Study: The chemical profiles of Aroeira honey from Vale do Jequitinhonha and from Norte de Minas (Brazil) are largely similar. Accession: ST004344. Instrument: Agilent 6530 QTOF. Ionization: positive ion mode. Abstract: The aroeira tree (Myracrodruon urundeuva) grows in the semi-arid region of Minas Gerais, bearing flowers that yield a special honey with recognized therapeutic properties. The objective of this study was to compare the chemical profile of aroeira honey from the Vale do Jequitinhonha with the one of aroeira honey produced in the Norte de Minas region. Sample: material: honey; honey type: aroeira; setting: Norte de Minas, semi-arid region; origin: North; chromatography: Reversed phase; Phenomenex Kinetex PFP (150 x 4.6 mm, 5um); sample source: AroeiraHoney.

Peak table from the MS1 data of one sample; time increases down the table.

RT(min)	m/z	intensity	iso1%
2.31	152.903	1.4e3	-
2.31	207.034	1.1e3	-
2.31	130.088	1.1e3	-
2.32	337.173	4.4e3	-
2.32	146.081	3.0e3	-
2.32	393.298	1.9e3	-
2.32	391.285	1.8e3	-
2.32	386.164	1.3e3	-
2.32	353.304	1.1e3	-
2.33	116.977	4.9e3	-
2.33	122.097	2.9e3	-
2.33	190.098	2.4e3	-
2.33	138.963	2.3e3	-
2.33	120.953	2.0e3	-
2.33	148.098	1.4e3	-
2.33	414.268	1.2e3	-
2.33	109.946	1.1e3	-
2.33	107.070	1.1e3	-
2.33	125.927	1.1e3	-
2.33	279.159	1.1e3	-
2.33	386.167	1.1e3	-
2.34	118.920	3.4e3	-
2.34	152.070	2.5e3	-
2.34	121.029	1.8e3	-
2.34	140.958	1.6e3	-
2.34	166.959	1.4e3	-
2.34	329.173	1.2e3	-
2.34	255.266	1.1e3	-
2.34	150.026	2.9e3	-
2.34	131.931	2.7e3	-
2.34	116.071	2.1e3	-
2.34	297.241	1.5e3	-
2.35	128.951	2.2e3	-
2.35	240.943	2.0e3	-
2.35	297.135	1.2e3	-
2.35	100.932	1.2e3	-
2.36	247.130	2.5e3	-
2.36	316.993	2.4e3	-
2.36	169.008	2.4e3	-
2.36	301.016	2.2e3	-
2.36	254.995	1.9e3	-
2.36	251.036	1.9e3	-
2.37	265.139	3.8e3	-
2.37	413.267	3.4e3	-
2.37	280.997	3.4e3	-
2.37	445.087	3.1e3	-
2.37	249.046	2.3e3	-
2.37	190.103	2.1e3	-
2.37	388.121	1.8e3	-
2.37	225.035	1.6e3	-
2.37	144.980	1.6e3	-
2.37	351.211	1.2e3	-
2.38	437.055	3.2e3	-
2.38	279.039	3.2e3	-
2.38	497.056	2.7e3	-
2.38	218.102	2.2e3	-
2.38	229.119	2.0e3	-
2.38	255.101	1.3e3	-
2.38	448.145	1.2e3	-
2.38	130.994	1.1e3	-
2.39	252.108	4.5e3	-
2.39	451.032	4.4e3	-
2.39	244.119	4.1e3	-
2.39	265.050	4.0e3	-
2.39	220.117	4.0e3	-
2.39	428.177	3.8e3	-
2.39	348.129	3.4e3	-
2.39	252.142	3.3e3	-
2.39	202.108	2.6e3	-
2.39	412.181	2.6e3	-
2.39	174.076	2.5e3	-
2.39	140.986	2.2e3	-
2.39	332.966	2.1e3	-
2.39	440.177	2.0e3	-
2.39	453.028	2.0e3	-
2.39	290.079	2.0e3	-
2.39	126.970	2.0e3	-
2.39	458.186	1.9e3	-
2.39	398.164	1.7e3	-
2.39	126.949	1.7e3	-
2.39	488.197	1.7e3	-
2.39	314.133	1.7e3	-
2.39	368.155	1.6e3	-
2.39	330.119	1.5e3	-
2.39	156.957	1.5e3	-
2.39	481.080	1.2e3	-
2.39	394.172	1.1e3	-
2.39	161.029	4.8e3	-
2.39	325.072	4.5e3	-
2.39	247.041	4.5e3	-
2.39	187.018	4.3e3	-
2.39	216.980	4.3e3	-
2.39	234.991	4.3e3	-
2.39	252.106	4.3e3	-
2.39	481.214	3.4e3	-
2.39	229.029	3.3e3	-
2.39	241.081	3.1e3	-
2.39	319.135	2.9e3	-
2.39	126.947	2.9e3	-
2.39	111.054	2.3e3	-
2.39	259.040	2.2e3	-
2.39	405.053	2.1e3	-
2.39	114.055	2.1e3	-
2.39	396.147	2.0e3	-
2.39	101.009	1.6e3	-
2.39	297.013	1.3e3	-
2.39	457.203	1.3e3	-
2.39	202.073	1.2e3	-
2.39	426.160	1.1e3	-
2.39	295.090	1.0e3	-
2.40	170.034	4.7e3	-
2.40	250.128	4.4e3	20
2.40	102.055	3.9e3	-
2.40	220.082	2.7e3	-
2.40	183.051	2.6e3	-
2.40	280.059	2.4e3	-
2.40	449.002	2.3e3	-
2.40	291.121	2.0e3	-
2.40	170.082	1.8e3	-
2.40	268.102	1.8e3	-
2.40	349.073	1.7e3	-
2.40	198.970	1.7e3	-
2.40	202.042	1.5e3	-
2.40	396.154	1.5e3	-
2.40	387.043	1.4e3	-
2.40	283.067	1.3e3	-
2.40	241.945	1.3e3	-
2.40	112.039	1.0e3	-
2.40	410.168	1.0e3	-
2.41	321.049	4.9e3	-
2.41	704.213	4.8e3	55
2.41	541.143	4.7e3	39
2.41	695.207	4.4e3	56
2.41	261.029	4.2e3	-
2.41	547.144	4.1e3	-
2.41	337.022	4.1e3	-
2.41	739.156	3.9e3	31
2.41	371.603	3.2e3	-
2.41	273.080	3.2e3	-
2.41	264.074	2.4e3	-
2.41	759.163	2.4e3	-
2.41	277.104	2.3e3	-
2.41	433.020	2.3e3	-
2.41	245.053	2.1e3	-
2.41	738.151	2.0e3	-
2.41	308.171	1.8e3	-
2.41	305.074	1.8e3	-
2.41	526.164	1.7e3	-
2.41	172.062	1.6e3	-
2.41	369.087	1.6e3	-
2.41	161.066	1.5e3	-
2.41	542.657	1.4e3	-
2.41	110.013	1.3e3	-
2.41	290.159	1.2e3	-
2.41	398.047	1.2e3	-
2.41	272.117	1.1e3	-
2.41	499.075	1.0e3	-
2.42	259.091	4.1e3	-
2.42	201.047	2.6e3	-
2.42	270.066	2.5e3	-
2.42	140.023	2.0e3	-
2.42	729.157	1.6e3	-
2.42	436.134	1.5e3	-
2.42	131.018	1.3e3	-
2.42	784.721	1.0e3	-
2.42	1109.342	1.0e3	-
2.43	125.021	2.6e3	-
2.43	132.066	2.5e3	-
2.43	124.991	2.0e3	-
2.43	857.765	1.4e3	-
2.43	182.535	1.1e3	-
2.43	1019.306	1.1e3	-
2.44	649.219	2.8e3	33
2.44	487.170	2.5e3	-
2.44	152.024	2.2e3	-
2.44	198.099	1.4e3	-
2.44	221.033	1.4e3	-
2.44	938.784	1.2e3	-
2.45	216.087	4.8e3	-
2.45	192.046	2.0e3	-
2.45	767.730	1.3e3	-
2.45	381.142	3.5e3	-
2.45	848.250	1.4e3	-
2.45	130.087	1.0e3	-
2.46	311.075	4.2e3	-
2.46	146.023	3.0e3	-
2.46	605.678	2.3e3	63
2.46	282.073	2.3e3	-
2.46	434.618	2.2e3	-
2.46	102.092	2.0e3	-
2.46	379.031	1.6e3	-
2.46	176.091	1.5e3	-
2.46	148.049	1.1e3	-
2.46	507.113	1.1e3	-
2.47	110.033	4.3e3	-
2.47	489.101	3.8e3	25
2.47	515.145	3.8e3	59
2.47	266.123	3.6e3	-
2.47	109.064	3.5e3	-
2.47	256.083	3.1e3	-
2.47	280.051	2.3e3	-
2.47	516.159	2.1e3	48
2.47	686.705	1.8e3	-
2.47	131.049	1.6e3	-
2.47	442.104	1.6e3	-
2.47	111.009	1.6e3	-
2.47	577.109	1.5e3	-
2.47	596.670	1.4e3	-
2.47	152.041	1.3e3	-
2.47	920.286	1.2e3	56
2.47	414.164	1.2e3	-
2.47	685.189	1.2e3	-
2.47	126.029	1.1e3	-
2.47	775.248	1.0e3	-
2.48	195.066	3.8e3	-
2.48	119.049	3.5e3	-
2.48	307.012	3.3e3	-
2.48	155.027	3.1e3	-
2.48	217.050	2.7e3	-
2.48	344.088	2.3e3	-
2.48	182.997	2.3e3	-
2.48	469.166	2.0e3	-
2.48	425.115	1.9e3	-
2.48	167.031	1.7e3	-
2.48	345.103	1.7e3	-
2.48	330.090	1.6e3	-
2.48	259.040	1.5e3	-
2.48	238.071	1.5e3	-
2.48	196.063	1.3e3	-
2.48	694.190	1.2e3	-
2.48	243.016	1.1e3	-
2.48	973.326	1.0e3	-
2.49	757.240	5.0e3	47
2.49	149.060	5.0e3	-
2.49	107.049	4.7e3	-
2.49	137.060	4.5e3	-
2.49	259.083	4.3e3	-
2.49	125.024	4.3e3	-
2.49	263.061	3.8e3	-
2.49	129.054	3.4e3	-
2.49	121.062	3.0e3	-
2.49	117.055	2.5e3	-
2.49	125.061	2.4e3	-
2.49	613.193	2.4e3	-
2.49	630.225	2.3e3	-
2.49	113.023	2.3e3	-
2.49	721.216	2.2e3	-
2.49	405.139	2.1e3	-
2.49	175.039	2.0e3	-
2.49	333.094	1.9e3	-
2.49	523.137	1.5e3	-
2.49	565.179	1.5e3	-
2.49	677.193	1.3e3	-
2.50	147.045	4.9e3	-
2.50	567.193	4.8e3	32
2.50	205.052	4.7e3	-
2.50	246.098	4.6e3	-
2.50	403.124	4.4e3	-
2.50	189.055	4.4e3	-
2.50	161.061	3.9e3	-
2.50	137.023	3.8e3	-
2.50	282.117	3.6e3	-
2.50	729.245	3.4e3	45
2.50	351.107	3.0e3	-
2.50	901.281	3.0e3	50
2.50	101.024	3.0e3	-
2.50	173.045	2.7e3	-
2.50	121.029	2.7e3	-
2.50	243.087	2.6e3	-
2.50	361.084	2.5e3	-
2.50	157.051	2.3e3	-
2.50	208.063	2.2e3	-
2.50	187.060	2.1e3	-
2.50	1063.334	2.0e3	56
2.50	126.056	1.9e3	-
2.50	213.076	1.7e3	-
2.50	179.033	1.5e3	-
2.50	113.071	1.4e3	-
2.50	151.075	1.3e3	-
2.50	891.296	1.2e3	-
2.50	311.133	1.2e3	-
2.50	450.162	1.1e3	-
2.50	204.087	4.6e3	-
2.50	559.167	3.5e3	32
2.50	369.118	2.9e3	-
2.50	143.033	2.3e3	-
2.50	133.064	2.2e3	-
2.50	141.054	2.2e3	-
2.50	103.039	1.8e3	-
2.50	326.120	1.6e3	-
2.50	167.070	1.4e3	-
2.50	105.070	1.3e3	-
2.50	181.087	1.3e3	-
2.50	463.069	1.1e3	-
2.50	159.076	1.1e3	-
2.50	249.118	1.0e3	-
2.51	146.053	4.3e3	-
2.51	179.071	2.5e3	-
2.51	124.048	1.2e3	-
2.51	617.168	1.2e3	-
2.51	100.047	1.0e3	-
2.52	666.244	3.6e3	37
2.52	144.066	3.6e3	-
2.52	471.183	3.0e3	-
2.52	653.189	2.2e3	-
2.52	421.133	2.1e3	-
2.52	797.233	1.7e3	-
2.52	828.296	1.1e3	-
2.53	276.108	3.4e3	-
2.53	367.177	1.9e3	-
2.53	241.117	1.8e3	-
2.53	147.119	1.4e3	-
2.53	688.181	1.4e3	-
2.54	296.134	2.4e3	-
2.54	1319.411	2.0e3	54
2.54	102.082	1.7e3	-
2.54	263.575	1.5e3	-
2.54	1481.458	1.4e3	-
2.55	1157.359	3.3e3	60
2.55	242.104	2.0e3	-
2.55	412.182	2.0e3	-
2.55	100.076	1.5e3	-
2.55	338.155	1.5e3	-
2.55	234.135	1.4e3	-
2.55	320.144	1.2e3	-
2.55	319.137	1.1e3	-
2.56	180.086	4.3e3	-
2.56	767.732	1.6e3	-
2.56	1010.306	1.2e3	93
2.56	1172.354	1.2e3	93
2.56	374.165	3.7e3	-
2.56	606.188	3.4e3	41
2.56	686.203	3.3e3	55
2.56	274.078	2.4e3	-
2.56	240.943	2.1e3	-
2.56	210.077	2.0e3	-
2.56	871.252	2.0e3	-
2.56	848.255	2.0e3	84
2.56	849.257	2.0e3	-
2.56	1175.370	1.6e3	-
2.56	228.086	1.6e3	-
2.56	1015.306	1.5e3	-
2.56	613.663	1.5e3	-
2.56	156.077	1.5e3	-
2.56	280.135	1.4e3	-
2.56	270.965	1.4e3	-
2.56	677.195	1.4e3	-
2.56	775.217	1.3e3	-
2.56	1091.331	1.3e3	97
2.56	515.141	1.2e3	-
2.57	397.043	4.1e3	-
2.57	486.182	3.8e3	-
2.57	439.192	3.6e3	-
2.57	185.042	3.5e3	-
2.57	522.203	2.8e3	-
2.57	361.078	2.7e3	-
2.57	853.251	2.3e3	-
2.57	929.279	2.2e3	59
2.57	291.068	2.2e3	-
2.57	121.052	1.9e3	-
2.57	694.189	1.6e3	-
2.57	444.173	1.4e3	-
2.57	442.104	1.4e3	-
2.57	469.065	1.3e3	-
2.57	322.116	1.2e3	-
2.57	316.116	1.2e3	-
2.57	124.997	1.2e3	-
2.57	937.268	1.1e3	-
2.57	720.139	1.1e3	-
2.58	865.247	3.7e3	73
2.58	1019.312	3.0e3	78
2.58	858.263	3.0e3	-
2.58	622.168	2.8e3	58
2.58	420.162	2.3e3	-
2.58	166.057	2.2e3	-
2.58	767.228	2.2e3	-
2.58	1100.336	2.1e3	88
2.58	1181.358	1.5e3	86
2.58	280.053	1.5e3	-
2.58	289.001	1.4e3	-
2.58	202.108	1.4e3	-
2.58	558.088	1.3e3	-
2.58	295.013	1.3e3	-
2.58	271.044	1.3e3	-
2.58	445.122	1.1e3	-
2.58	279.154	1.1e3	-
2.59	416.167	4.4e3	-
2.59	129.066	2.8e3	-
2.59	687.720	2.6e3	54
2.59	946.275	1.8e3	-
2.59	184.073	1.8e3	-
2.59	947.283	1.8e3	63
2.59	290.159	1.5e3	-
2.59	1027.298	1.5e3	89
2.59	187.018	1.4e3	-
2.59	214.109	1.4e3	-
2.59	302.139	1.4e3	-
2.59	1262.389	1.1e3	87
2.59	856.244	1.1e3	-
2.59	369.028	1.0e3	-
